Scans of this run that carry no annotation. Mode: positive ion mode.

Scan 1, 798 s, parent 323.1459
87.043 ... 16
115.962 ... 8
172.096 ... 23
173.100 ... 11
183.006 ... 12
186.009 ... 17
189.051 ... 9
197.973 ... 9
198.962 ... 8
215.034 ... 15
215.984 ... 8
227.983 ... 27
229.999 ... 8
233.901 ... 10
234.031 ... 9
243.882 ... 8
245.997 ... 13
248.010 ... 20
251.125 ... 18
254.097 ... 12
260.013 ... 76
261.004 ... 8
278.020 ... 71
278.063 ... 11
290.021 ... 71
308.030 ... 100
309.032 ... 14
323.147 ... 48

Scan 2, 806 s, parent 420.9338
90.979 ... 14
91.056 ... 12
120.988 ... 20
147.003 ... 14
148.981 ... 100
162.997 ... 12
166.962 ... 12
184.980 ... 11
202.104 ... 13
216.968 ... 12
217.046 ... 12
217.086 ... 34
219.021 ... 12
219.100 ... 12
240.088 ... 12
259.087 ... 12
273.148 ... 18
277.186 ... 18
284.099 ... 14
287.173 ... 29
288.164 ... 17
301.191 ... 11
310.154 ... 12
353.156 ... 14
373.231 ... 12
376.225 ... 20
376.252 ... 12
377.332 ... 26

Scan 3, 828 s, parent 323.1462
93.008 ... 6
103.101 ... 6
133.981 ... 6
172.095 ... 33
184.982 ... 12
186.007 ... 17
186.108 ... 7
190.006 ... 7
192.873 ... 11
197.978 ... 9
215.035 ... 12
230.000 ... 15
230.981 ... 8
233.900 ... 6
238.871 ... 8
245.996 ... 26
248.009 ... 19
251.127 ... 8
253.129 ... 6
254.101 ... 7
260.010 ... 53
260.992 ... 14
278.021 ... 53
279.026 ... 9
290.022 ... 42
308.033 ... 100
310.034 ... 9
323.145 ... 23

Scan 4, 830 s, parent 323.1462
87.042 ... 19
167.012 ... 10
172.096 ... 29
184.981 ... 14
186.008 ... 15
201.020 ... 23
213.015 ... 9
215.031 ... 14
220.868 ... 10
227.981 ... 18
228.984 ... 11
230.002 ... 18
230.981 ... 13
233.898 ... 16
237.125 ... 10
238.876 ... 11
245.996 ... 29
248.007 ... 16
251.129 ... 9
260.011 ... 81
260.994 ... 11
261.011 ... 14
261.988 ... 11
278.020 ... 90
290.022 ... 54
308.031 ... 100
309.039 ... 17
323.144 ... 25

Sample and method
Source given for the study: environmental samples
MS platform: maXis
Preparation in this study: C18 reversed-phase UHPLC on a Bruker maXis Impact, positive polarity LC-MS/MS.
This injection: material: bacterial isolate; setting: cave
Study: Cave Bacteria Metabolic Profiling
